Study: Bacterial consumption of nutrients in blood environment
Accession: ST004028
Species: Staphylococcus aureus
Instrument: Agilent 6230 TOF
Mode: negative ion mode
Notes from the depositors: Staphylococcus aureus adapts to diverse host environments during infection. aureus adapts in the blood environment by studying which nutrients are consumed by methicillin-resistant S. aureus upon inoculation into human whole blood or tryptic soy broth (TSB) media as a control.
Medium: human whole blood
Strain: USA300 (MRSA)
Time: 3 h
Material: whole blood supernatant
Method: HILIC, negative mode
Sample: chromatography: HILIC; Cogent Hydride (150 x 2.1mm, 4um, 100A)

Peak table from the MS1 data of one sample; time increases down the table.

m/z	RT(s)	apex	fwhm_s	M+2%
262.946	770	8.6e3	10	-
424.890	770	8.4e3	57	-
586.823	770	7.0e3	29	-
278.965	770	6.6e3	6	-
275.946	771	6.5e3	13	-
366.917	771	6.3e3	6	-
292.937	772	2.3e4	34	-
482.868	772	7.8e3	23	-
408.888	772	7.2e3	19	-
450.870	772	6.4e3	28	-
590.825	772	6.3e3	12	-
334.919	774	2.1e4	46	-
132.945	774	1.4e4	7	-
270.944	774	9.7e3	16	-
239.944	774	7.5e3	33	-
512.847	774	7.4e3	41	-
538.833	774	6.2e3	31	-
283.936	775	8.3e3	61	-
570.837	775	8.0e3	13	-
674.793	775	6.1e3	14	-
171.834	776	1.2e4	17	-
291.942	776	9.3e3	25	-
416.881	776	8.0e3	23	-
362.912	776	7.8e3	9	-
428.881	776	6.4e3	26	-
354.971	776	6.2e3	11	-
414.884	777	1.1e4	121	-
358.921	777	9.5e3	52	-
360.914	777	8.3e3	29	-
522.838	777	6.4e3	18	-
390.897	777	6.2e3	8	-
508.859	777	6.2e3	15	-
586.814	778	6.7e3	15	-
164.835	779	1.6e4	18	-
1035.830	779	1.0e4	8	-
248.848	779	8.9e3	8	-
959.994	779	7.7e3	624	-
324.927	780	1.8e4	45	-
340.925	780	1.6e4	49	-
342.926	780	1.1e4	34	-
376.902	780	8.1e3	88	-
536.835	780	6.9e3	9	-
382.896	781	7.8e3	35	-
460.873	781	7.6e3	20	-
314.925	782	3.2e4	42	-
326.919	782	1.0e4	34	-
223.950	782	6.5e3	23	-
192.954	782	6.2e3	5	-
250.946	783	3.0e4	38	-
318.920	783	1.2e4	38	-
224.944	784	1.5e4	33	-
398.896	784	7.3e3	13	-
316.929	785	2.8e4	38	-
90.126	785	1.5e4	13	-
299.933	785	8.1e3	35	-
362.916	785	7.8e3	11	-
216.019	785	6.3e3	15	-
1037.995	786	8.6e3	14	-
236.969	786	6.5e3	9	-
300.923	787	2.4e4	49	-
388.894	787	7.7e3	6	-
276.944	788	1.0e4	24	-
283.000	789	1.3e4	15	-
213.018	789	8.6e3	24	-
358.918	789	8.3e3	20	-
175.968	789	8.2e3	48	-
360.908	789	6.2e3	13	-
398.891	790	7.6e3	4	-
390.906	791	1.0e4	29	-
366.917	792	6.4e3	15	-
262.933	793	7.4e3	6	-
1023.587	793	6.2e3	13	-
144.923	794	2.9e4	111	-
302.917	794	8.4e3	39	-
388.890	794	8.0e3	7	-
416.903	794	7.7e3	33	-
215.962	794	6.8e3	20	-
460.867	794	6.1e3	11	-
338.908	796	6.4e3	10	-
322.912	796	6.2e3	16	-
216.950	798	1.0e4	14	-
194.968	799	1.9e4	27	-
390.902	799	9.5e3	11	-
398.897	800	6.6e3	134	-
232.937	801	1.6e4	7	-
284.933	801	1.1e4	73	-
137.004	801	1.1e4	36	-
388.884	801	6.5e3	8	-
224.945	802	9.8e3	13	-
326.915	802	8.1e3	17	-
213.015	802	7.8e3	7	-
430.871	802	6.2e3	14	-
250.951	803	1.5e4	23	-
283.005	803	1.4e4	125	-
219.960	804	7.5e3	14	-
234.915	804	6.2e3	27	-
232.931	805	1.5e4	14	-
111.863	805	1.4e4	13	-
262.927	805	6.9e3	20	-
374.908	806	7.0e3	68	-
90.134	808	1.6e4	21	-
316.935	810	1.5e4	121	-
128.968	812	1.8e4	323	-
194.968	812	1.7e4	5	-
1021.585	813	1.3e4	13	-
220.957	813	1.0e4	14	-
1038.007	813	8.2e3	24	-
346.900	813	6.6e3	61	-
90.129	814	1.7e4	7	-
202.966	814	1.3e4	41	-
220.960	814	1.0e4	11	-
198.963	814	8.3e3	20	-
326.912	815	8.6e3	53	-
400.906	815	7.7e3	9	-
235.033	815	6.9e3	19	-
250.957	816	1.2e4	97	-
482.865	817	8.7e3	50	-
258.929	817	7.7e3	27	-
388.886	817	7.5e3	65	-
502.850	817	6.2e3	82	-
137.005	818	1.1e4	30	-
116.927	818	6.8e3	23	-
446.894	818	6.2e3	25	-
111.002	821	7.0e3	5	-
206.964	822	7.6e3	26	-
474.860	822	6.7e3	134	-
90.134	823	1.6e4	14	-
340.923	823	9.4e3	139	-
550.853	823	6.4e3	5	-
194.965	824	1.7e4	14	-
135.971	824	1.1e4	92	-
368.896	824	7.5e3	31	-
300.914	825	1.3e4	52	-
216.945	825	9.1e3	19	-
1021.625	826	1.2e4	7	-
514.870	826	6.2e3	9	-
232.927	827	1.7e4	13	-
213.019	827	9.3e3	44	-
192.971	828	1.7e4	71	-
90.129	828	1.7e4	8	-
1065.926	828	8.3e3	133	-
63.985	828	9.6e3	97	-
205.958	828	6.5e3	30	-
192.938	830	2.5e4	62	-
186.970	830	6.9e3	9	-
116.928	830	6.6e3	5	-
362.917	831	8.1e3	6	-
216.948	832	8.4e3	7	-
240.946	832	7.7e3	17	-
209.972	833	1.9e4	164	-
524.839	833	6.3e3	56	-
1038.002	834	8.0e3	18	-
430.868	835	6.4e3	19	-
111.001	837	6.4e3	42	-
262.924	838	7.0e3	109	-
196.950	839	1.0e4	108	-
232.924	840	1.7e4	13	-
266.937	840	8.4e3	18	-
231.953	840	7.7e3	9	-
137.002	842	1.0e4	8	-
326.908	842	6.9e3	10	-
424.885	842	6.2e3	6	-
302.913	843	7.1e3	36	-
1035.794	843	6.1e3	10	-
216.942	844	8.1e3	19	-
416.902	845	7.0e3	63	-
90.131	847	1.7e4	25	-
274.947	849	1.1e4	54	-
1037.991	849	1.1e4	13	-
216.944	849	8.3e3	4	-
220.960	853	1.0e4	12	-
129.975	854	2.3e4	156	-
514.875	854	6.9e3	8	-
1021.592	855	1.3e4	6	-
150.947	855	6.1e3	115	-
137.004	856	1.1e4	101	-
186.970	856	6.5e3	26	-
255.954	857	7.6e3	20	-
235.948	857	6.9e3	41	-
175.968	858	7.9e3	10	-
216.941	859	8.9e3	26	-
127.987	859	6.8e3	120	-
514.862	859	6.3e3	13	-
192.938	860	2.5e4	67	-
192.970	860	1.6e4	67	-
266.936	860	7.4e3	7	-
116.928	860	7.0e3	22	-
498.846	861	6.4e3	13	-
240.940	861	6.2e3	10	-
220.957	863	1.0e4	16	-
308.926	863	7.2e3	20	-
294.948	863	6.5e3	11	-
476.855	863	6.4e3	20	-
232.927	864	1.8e4	17	-
222.954	864	9.3e3	10	-
1038.010	864	8.8e3	26	-
408.894	867	8.5e3	92	-
430.864	867	6.6e3	28	-
540.825	867	6.4e3	58	-
111.863	868	1.4e4	6	-
135.971	870	1.0e4	53	-
175.964	871	7.7e3	14	-
368.896	873	8.5e3	32	-
206.963	873	7.6e3	33	-
374.911	873	6.4e3	6	-
1021.589	874	1.2e4	17	-
388.882	876	7.3e3	28	-
213.021	877	8.8e3	78	-
94.011	877	6.2e3	180	-
294.949	878	7.6e3	12	-
350.922	879	6.7e3	54	-
446.895	880	8.4e3	21	-
326.908	881	7.1e3	72	-
424.895	881	6.2e3	25	-
235.951	882	7.6e3	23	-
181.975	882	6.9e3	95	-
508.864	883	7.6e3	94	-
266.937	883	7.4e3	39	-
171.064	884	8.8e3	111	-
544.837	884	6.7e3	110	-
111.865	885	1.3e4	10	-
374.901	885	6.5e3	10	-
446.888	887	6.2e3	30	-
324.919	888	6.5e3	24	-
196.947	889	8.6e3	7	-
294.948	889	7.9e3	7	-
294.888	889	6.8e3	15	-
398.893	890	7.5e3	13	-
408.898	890	7.4e3	7	-
1037.996	891	9.0e3	26	-
476.858	891	6.5e3	57	-
194.965	892	1.8e4	21	-
498.841	892	6.5e3	12	-
416.898	892	6.3e3	22	-
284.932	893	6.7e3	22	-
157.009	894	1.8e4	171	-
222.952	896	7.7e3	18	-
76.958	896	6.9e3	157	-
430.864	896	6.7e3	14	-
524.837	896	6.5e3	35	-
211.968	897	8.9e3	50	-
362.911	899	8.1e3	7	-
216.021	900	6.3e3	89	-
111.862	901	1.3e4	8	-
514.873	901	7.1e3	11	-
370.900	901	6.3e3	15	-
205.958	903	6.3e3	10	-
274.950	905	8.5e3	5	-
186.969	905	6.5e3	21	-
334.920	907	9.6e3	11	-
175.969	907	7.4e3	18	-
235.031	908	6.6e3	22	-
388.884	909	8.1e3	26	-
196.949	910	8.9e3	43	-
91.623	910	8.5e3	5	-
116.927	910	7.6e3	14	-
194.960	911	1.6e4	16	-
274.946	911	8.4e3	23	-
196.952	912	9.6e3	6	-
220.959	913	1.0e4	51	-
566.826	914	6.4e3	106	-
400.900	915	7.2e3	80	-
222.954	916	7.5e3	14	-
294.888	917	7.4e3	34	-
1037.999	918	9.7e3	30	-
466.870	919	6.2e3	14	-
90.132	920	1.7e4	12	-
1023.567	920	6.9e3	16	-
294.948	921	7.7e3	30	-
222.949	922	6.5e3	8	-
362.875	923	7.7e3	10	-
269.130	923	6.4e3	45	-
283.002	924	7.6e3	57	-
508.865	924	7.4e3	58	-
194.963	925	1.7e4	5	-
446.888	927	7.2e3	9	-
255.953	927	6.5e3	11	-
456.862	927	6.5e3	8	-
235.032	928	7.0e3	50	-
326.905	931	6.8e3	11	-
498.840	932	6.3e3	45	-
192.937	933	2.6e4	7	-
192.969	933	1.5e4	7	-
436.874	933	6.3e3	48	-
91.562	934	8.8e3	11	-
212.960	935	9.1e3	6	-
508.859	935	6.4e3	15	-
362.907	936	7.7e3	15	-
262.921	936	6.5e3	9	-
524.837	936	6.4e3	57	-
190.932	937	7.8e3	40	-
446.881	937	7.2e3	12	-
274.949	937	7.1e3	7	-
474.858	937	6.3e3	20	-
656.880	938	1.1e4	56	-
440.884	939	1.1e4	180	-
302.910	939	8.5e3	98	-
136.863	940	9.5e3	450	-
294.947	940	8.0e3	47	-
434.871	940	7.2e3	71	-
111.860	941	1.3e4	19	-
502.853	941	7.6e3	29	-
416.901	941	7.3e3	37	-
324.915	941	6.9e3	40	-
418.882	941	6.8e3	18	-
514.866	941	6.4e3	6	-
175.964	942	9.8e3	114	-
482.867	942	9.0e3	146	-
544.838	942	8.0e3	41	-
388.884	943	1.1e4	45	-
356.916	944	1.2e4	94	-
294.890	944	8.6e3	19	-
460.871	944	8.0e3	27	-
456.859	944	7.6e3	31	-
346.901	945	7.2e3	31	-
522.828	945	6.1e3	28	-
370.896	946	8.9e3	76	-
211.965	946	7.5e3	9	-
290.938	947	1.3e4	98	-
414.884	947	1.2e4	209	-
476.857	947	8.0e3	45	-
326.907	948	7.4e3	90	-
500.853	948	6.8e3	33	-
234.913	949	8.1e3	128	-
160.974	952	1.0e4	110	-
362.930	952	8.5e3	12	-
1038.003	952	8.1e3	10	-
240.933	952	7.4e3	6	-
209.967	953	1.6e4	10	-
362.881	953	1.2e4	22	-
196.957	953	9.8e3	12	-
252.940	954	7.8e3	33	-
484.869	954	6.9e3	62	-
231.955	955	9.0e3	211	-
532.830	955	7.1e3	49	-
356.915	956	1.0e4	24	-
190.934	956	7.0e3	11	-
196.953	957	1.1e4	52	-
394.904	957	9.7e3	15	-
211.964	957	9.5e3	9	-
407.900	957	6.7e3	291	-
470.853	957	6.4e3	26	-
444.885	957	6.1e3	11	-
306.926	958	1.1e4	289	-
322.921	958	8.5e3	93	-
374.905	958	8.3e3	60	-
209.963	959	1.8e4	4	-
316.935	959	1.6e4	28	-
205.960	959	7.8e3	27	-
346.908	960	9.2e3	13	-
262.928	961	8.9e3	113	-
398.901	961	7.4e3	80	-
234.918	961	7.0e3	13	-
454.852	961	6.3e3	44	-
504.878	962	9.1e3	14	-
206.958	962	7.3e3	50	-
1035.796	962	6.8e3	8	-
394.908	963	1.1e4	6	-
312.909	963	7.7e3	53	-
428.896	964	9.7e3	35	-
1037.979	965	9.7e3	6	-
186.971	965	7.6e3	22	-
236.945	965	7.0e3	33	-
209.965	966	1.8e4	6	-
234.915	966	8.0e3	68	-
346.904	966	7.7e3	11	-
446.882	966	6.5e3	7	-
522.832	967	7.2e3	27	-
462.857	967	6.4e3	19	-
440.878	968	8.4e3	20	-
460.869	969	7.8e3	59	-
274.947	971	1.2e4	60	-
388.885	971	1.1e4	71	-
430.866	971	8.8e3	68	-
524.836	971	7.0e3	48	-
196.957	974	1.1e4	15	-
466.876	974	8.1e3	83	-
374.905	974	7.4e3	31	-
338.901	974	7.3e3	124	-
452.858	974	7.0e3	16	-
440.882	976	9.2e3	33	-
374.900	976	6.3e3	12	-
258.920	977	9.5e3	106	-
240.933	977	9.0e3	21	-
209.960	978	1.6e4	12	-
362.880	978	1.3e4	24	-
212.960	978	1.2e4	17	-
168.981	978	8.7e3	150	-
284.946	979	6.4e3	13	-
116.927	980	6.5e3	71	-
90.130	982	1.6e4	13	-
281.938	982	8.8e3	91	-
354.917	982	7.9e3	55	-
482.863	982	6.8e3	102	-
362.930	983	7.6e3	13	-
235.033	983	7.1e3	39	-
446.881	983	6.5e3	6	-
464.848	984	7.7e3	144	-
474.865	985	6.2e3	34	-
512.826	985	6.1e3	24	-
